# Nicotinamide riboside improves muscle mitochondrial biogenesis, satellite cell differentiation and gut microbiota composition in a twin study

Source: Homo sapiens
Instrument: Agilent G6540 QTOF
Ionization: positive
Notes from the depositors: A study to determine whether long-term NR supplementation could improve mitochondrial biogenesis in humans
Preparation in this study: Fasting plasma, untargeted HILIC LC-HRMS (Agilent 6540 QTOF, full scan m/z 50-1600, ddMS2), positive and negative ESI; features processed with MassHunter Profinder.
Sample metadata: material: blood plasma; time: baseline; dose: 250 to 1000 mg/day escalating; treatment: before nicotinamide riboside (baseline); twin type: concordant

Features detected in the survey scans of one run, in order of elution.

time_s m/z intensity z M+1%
649 708.515 3.8e2 - -
650 700.627 8.1e2 - -
650 385.351 4.5e2 - -
651 820.740 4.8e2 1 72
651 794.724 4.7e2 1 61
651 337.326 4.5e2 - -
651 351.332 6.7e2 - -
652 615.480 6.4e2 - -
652 810.747 4.1e2 1 67
653 571.455 6.2e2 1 48
653 874.784 4.5e2 1 54
653 325.200 6.9e2 - -
653 834.753 6.1e2 1 39
653 808.739 4.8e2 - -
653 306.278 4.1e2 - -
653 257.221 4.0e2 - -
654 822.754 5.9e2 - -
654 848.771 7.1e2 1 56
654 223.988 5.0e2 - -
654 295.209 4.8e2 - -
654 796.736 4.6e2 - -
655 876.799 5.1e2 - -
656 351.328 5.8e2 - -
656 902.818 5.5e2 - -
656 131.081 4.4e2 - -
656 230.174 3.9e2 - -
657 285.300 9.9e2 - -
657 227.172 5.1e2 - -
657 149.024 4.1e2 - -
657 243.208 4.0e2 - -
658 251.184 6.8e2 - -
658 107.069 4.8e2 - -
658 363.308 4.4e2 - -
658 272.258 4.0e2 - -
658 708.510 4.0e2 - -
658 198.184 3.8e2 - -
659 245.194 5.7e2 - -
659 193.144 4.7e2 - -
659 392.339 4.5e2 - -
659 688.515 4.7e2 - -
659 256.177 4.4e2 - -
659 566.574 4.2e2 - -
660 354.337 6.6e2 - -
660 211.172 5.1e2 - -
661 169.086 5.3e2 - -
661 196.126 6.3e2 - -
661 162.126 5.1e2 - -
661 300.290 4.9e2 - -
661 295.226 4.7e2 - -
661 462.325 3.9e2 - -
661 147.054 3.8e2 - -
662 629.502 4.4e2 - -
662 372.344 3.8e2 - -
662 498.396 5.2e2 - -
663 606.390 7.9e2 - -
663 213.146 6.9e2 - -
663 243.206 6.3e2 - -
663 352.321 6.2e2 - -
663 364.308 5.6e2 - -
663 498.403 4.9e2 - -
663 193.142 4.5e2 - -
664 408.331 5.3e2 - -
664 252.156 3.9e2 - -
664 409.372 1.0e3 - -
664 227.174 9.9e2 - -
664 615.488 6.4e2 - -
664 347.316 4.5e2 - -
664 326.341 4.4e2 - -
665 337.328 6.4e2 - -
665 372.277 5.2e2 - -
665 620.377 4.3e2 - -
666 245.194 6.9e2 - -
666 601.471 4.7e2 - -
666 440.356 4.5e2 - -
666 198.185 4.0e2 - -
667 224.127 9.6e2 - -
667 169.086 5.7e2 - -
667 676.683 4.1e2 - -
667 541.450 8.8e2 - -
667 676.678 5.4e2 - -
667 251.153 5.1e2 - -
667 226.122 4.3e2 - -
667 396.353 4.2e2 - -
668 123.096 9.1e2 - -
668 356.314 5.2e2 - -
668 716.551 4.3e2 - -
668 528.435 4.3e2 - -
668 542.434 4.2e2 - -
668 172.097 3.8e2 - -
669 243.207 7.6e2 - -
669 256.173 5.0e2 - -
669 393.320 3.9e2 - -
669 226.179 1.6e3 - -
669 214.180 7.6e2 - -
669 297.245 5.0e2 - -
669 645.495 4.6e2 - -
669 110.060 4.3e2 - -
669 210.151 4.0e2 - -
670 272.258 5.6e2 - -
670 572.462 4.3e2 - -
670 385.350 8.3e2 - -
670 290.285 8.1e2 - -
670 256.177 4.8e2 - -
670 240.195 4.1e2 - -
670 616.476 3.9e2 - -
671 111.055 8.9e2 - -
671 672.524 8.1e2 - -
671 367.376 4.5e2 - -
671 255.202 4.0e2 - -
672 319.284 5.9e2 - -
672 462.321 5.3e2 - -
672 313.330 4.6e2 - -
672 239.150 1.3e3 - -
672 408.332 6.8e2 - -
672 277.199 6.2e2 - -
673 227.175 1.9e3 - -
673 337.326 9.1e2 - -
673 213.145 6.3e2 - -
673 172.170 5.7e2 - -
673 256.227 4.9e2 - -
673 711.210 4.8e2 - -
673 371.325 4.6e2 - -
673 520.331 3.9e2 - -
673 282.280 1.2e3 - -
673 325.201 7.4e2 - -
673 92.933 6.0e2 - -
673 347.314 5.7e2 - -
673 498.411 4.2e2 - -
673 196.124 4.0e2 - -
674 239.082 1.3e3 - -
674 62.929 6.5e2 - -
674 311.220 4.2e2 - -
675 394.316 8.3e2 - -
675 309.295 6.2e2 - -
675 223.216 5.9e2 - -
675 262.253 8.5e2 - -
675 196.127 6.4e2 - -
675 216.196 5.0e2 - -
675 223.988 4.6e2 - -
676 422.348 5.7e2 - -
676 251.185 5.5e2 - -
676 311.185 5.0e2 - -
677 453.397 9.9e2 - -
677 388.251 5.4e2 - -
677 133.078 5.3e2 - -
677 208.171 5.0e2 - -
677 272.222 4.9e2 - -
677 341.357 4.7e2 - -
678 337.323 6.9e2 - -
678 152.071 5.3e2 - -
678 258.203 3.9e2 - -
678 157.133 3.8e2 - -
678 227.174 1.7e3 - -
678 300.202 7.1e2 - -
678 758.569 6.7e2 - -
678 149.023 5.8e2 - -
678 235.134 5.7e2 - -
678 107.070 5.4e2 - -
678 354.335 4.7e2 - -
678 542.425 4.2e2 - -
678 563.470 4.0e2 - -
679 352.321 5.7e2 - -
679 572.452 4.0e2 - -
679 341.131 4.0e2 - -
679 104.958 3.8e2 - -
679 784.592 3.8e2 - -
680 251.186 7.2e2 - -
680 138.102 6.0e2 - -
680 209.166 5.8e2 - -
680 498.400 5.5e2 - -
680 746.552 5.2e2 - -
680 226.216 4.5e2 - -
680 300.289 3.9e2 - -
680 226.120 4.7e2 - -
680 147.091 4.5e2 - -
680 225.149 4.1e2 - -
681 372.273 9.7e2 - -
681 316.321 8.5e2 - -
681 344.227 5.9e2 - -
681 171.150 3.9e2 - -
681 283.178 7.7e2 - -
681 703.539 3.9e2 - -
682 122.081 1.3e3 - -
682 323.287 5.3e2 - -
683 139.050 1.0e3 - -
683 72.044 7.8e2 - -
683 234.100 5.5e2 - -
683 131.080 4.8e2 - -
683 294.206 4.6e2 - -
683 437.372 4.1e2 - -
683 369.347 4.0e2 - -
683 378.326 1.1e3 - -
683 372.347 6.0e2 - -
683 354.337 5.8e2 - -
683 258.207 5.3e2 - -
683 440.377 4.4e2 - -
683 240.198 4.3e2 - -
683 172.132 3.9e2 - -
684 266.221 6.9e2 - -
684 199.179 5.7e2 - -
684 214.182 7.8e2 - -
684 121.088 5.9e2 - -
684 225.193 5.0e2 - -
684 208.168 4.0e2 - -
685 365.345 7.5e2 - -
686 213.142 8.0e2 - -
686 408.332 4.7e2 - -
686 312.161 4.2e2 - -
686 226.180 1.9e3 - -
686 90.935 1.0e3 - -
686 257.222 8.0e2 - -
686 152.117 8.0e2 - -
686 147.055 5.5e2 - -
686 268.230 4.6e2 - -
686 169.132 4.3e2 - -
687 277.199 7.9e2 - -
687 213.196 6.0e2 - -
687 156.136 4.8e2 - -
687 340.283 4.4e2 - -
687 126.054 4.2e2 - -
687 371.325 3.9e2 - -
687 216.195 7.6e2 - -
687 688.520 6.3e2 - -
687 313.330 5.1e2 - -
688 133.077 6.9e2 - -
688 319.287 6.9e2 - -
688 279.160 6.0e2 - -
688 255.206 4.2e2 - -
689 396.356 7.5e2 - -
689 354.333 5.3e2 - -
689 347.317 4.8e2 - -
689 563.466 4.6e2 - -
689 454.374 6.5e2 - -
690 109.076 1.1e3 - -
690 257.223 9.2e2 - -
690 234.096 7.1e2 - -
690 290.285 5.2e2 - -
690 145.076 4.7e2 - -
690 280.238 4.6e2 - -
690 288.254 4.4e2 - -
690 126.110 4.3e2 - -
691 229.198 1.3e3 - -
691 230.175 6.3e2 - -
691 325.204 5.7e2 - -
691 185.163 4.5e2 - -
691 406.201 4.2e2 - -
691 392.289 6.1e2 - -
692 256.263 8.0e2 - -
692 256.175 6.6e2 - -
692 343.295 5.9e2 - -
692 244.263 5.4e2 - -
692 272.223 4.0e2 - -
692 586.457 4.3e2 - -
693 337.325 9.0e2 - -
693 388.253 4.1e2 - -
693 230.204 4.0e2 - -
693 147.091 3.9e2 - -
694 193.144 1.1e3 - -
694 228.231 5.6e2 - -
694 462.319 4.5e2 - -
694 242.218 5.5e2 - -
695 114.055 6.6e2 - -
695 230.177 5.5e2 - -
695 484.384 5.3e2 - -
695 396.330 5.0e2 - -
695 366.321 4.2e2 - -
695 225.195 4.2e2 - -
695 410.349 6.2e2 - -
695 528.434 5.0e2 - -
695 89.059 4.9e2 - -
695 311.185 4.6e2 - -
696 234.221 8.5e2 - -
696 234.099 7.5e2 - -
696 226.122 6.3e2 - -
696 164.143 5.8e2 - -
697 309.298 8.1e2 - -
697 659.513 5.2e2 - -
697 760.581 3.8e2 - -
697 711.213 4.6e2 - -
697 429.341 4.5e2 - -
697 616.482 4.0e2 - -
698 391.342 1.0e3 - -
698 289.292 6.7e2 - -
698 133.084 4.1e2 - -
698 378.325 1.1e3 - -
698 394.164 8.2e2 - -
698 98.059 5.9e2 - -
698 645.493 4.5e2 - -
698 155.117 4.0e2 - -
699 199.130 1.6e3 - -
699 199.181 4.2e2 - -
699 227.211 3.8e2 - -
700 137.071 7.8e2 - -
700 294.206 6.9e2 - -
700 172.133 6.5e2 - -
700 277.201 5.4e2 - -
700 546.401 4.8e2 - -
700 437.370 4.2e2 - -
700 213.195 5.0e2 - -
700 131.081 4.5e2 - -
700 235.133 4.5e2 - -
700 169.087 3.8e2 - -
701 110.060 5.2e2 - -
701 167.154 4.7e2 - -
701 260.162 4.2e2 - -
701 152.100 4.1e2 - -
702 322.285 1.0e3 - -
702 211.169 7.5e2 - -
702 124.039 6.5e2 - -
702 245.193 6.5e2 - -
702 440.381 5.8e2 - -
702 125.070 5.0e2 - -
702 396.360 5.4e2 - -
702 145.076 5.2e2 - -
702 341.358 4.5e2 - -
702 226.121 4.4e2 - -
703 90.935 1.1e3 - -
703 364.308 7.1e2 - -
703 336.274 4.0e2 - -
703 367.375 3.9e2 - -
703 325.203 6.6e2 - -
703 312.160 4.7e2 - -
703 288.252 4.3e2 - -
704 225.124 5.7e2 - -
704 112.039 5.5e2 - -
704 279.157 4.2e2 - -
705 266.223 7.6e2 - -
705 166.124 4.7e2 - -
705 229.197 8.3e2 - -
705 672.525 6.6e2 - -
705 206.190 6.4e2 - -
705 131.081 4.2e2 - -
705 141.101 4.2e2 - -
705 356.079 3.9e2 - -
706 251.186 5.5e2 - -
706 708.510 4.2e2 - -
706 227.174 2.1e3 - -
706 365.343 7.7e2 - -
706 498.400 6.4e2 - -
706 369.348 5.5e2 - -
706 74.096 4.5e2 - -
706 318.025 4.2e2 - -
706 484.415 4.0e2 - -
707 280.238 5.2e2 - -
707 364.144 4.7e2 - -
707 396.331 4.3e2 - -
707 572.462 4.0e2 - -
707 201.103 3.8e2 - -
708 213.141 6.8e2 - -
708 193.157 5.1e2 - -
708 267.172 4.5e2 - -
708 258.211 3.9e2 - -
708 333.301 1.0e3 - -
708 234.223 7.6e2 - -
708 396.355 5.3e2 - -
708 480.514 3.8e2 - -
709 349.294 5.5e2 - -
709 645.497 5.2e2 - -
709 484.410 3.8e2 - -
709 128.107 5.0e2 - -
709 230.175 4.9e2 - -
709 225.121 4.6e2 - -
709 294.251 3.9e2 - -
709 716.553 3.9e2 - -
710 306.277 5.8e2 - -
711 169.130 4.9e2 - -
711 218.078 8.2e2 - -
711 322.286 7.6e2 - -
711 277.200 7.3e2 - -
711 356.074 5.1e2 - -
711 498.409 4.5e2 - -
711 323.288 4.0e2 - -
712 213.146 6.7e2 - -
712 352.320 6.4e2 - -
712 234.097 6.3e2 - -
712 147.055 5.4e2 - -
712 321.316 4.3e2 - -
713 178.158 9.0e2 - -
713 185.164 5.5e2 - -
713 200.165 4.9e2 - -
713 208.132 4.0e2 - -
713 172.133 3.8e2 - -
713 547.399 5.5e2 - -
713 174.127 4.9e2 - -
713 196.128 4.4e2 - -
713 254.211 4.4e2 - -
713 432.281 4.1e2 - -
714 147.089 4.9e2 - -
714 673.529 4.0e2 - -
714 213.197 8.6e2 - -
714 251.185 7.1e2 - -
714 462.321 5.4e2 - -
714 290.285 5.4e2 - -
714 305.267 4.1e2 - -
714 152.101 3.9e2 - -
715 226.180 1.9e3 - -
715 182.136 4.6e2 - -
715 679.515 4.2e2 - -
715 166.087 3.9e2 - -
716 227.177 1.9e3 - -
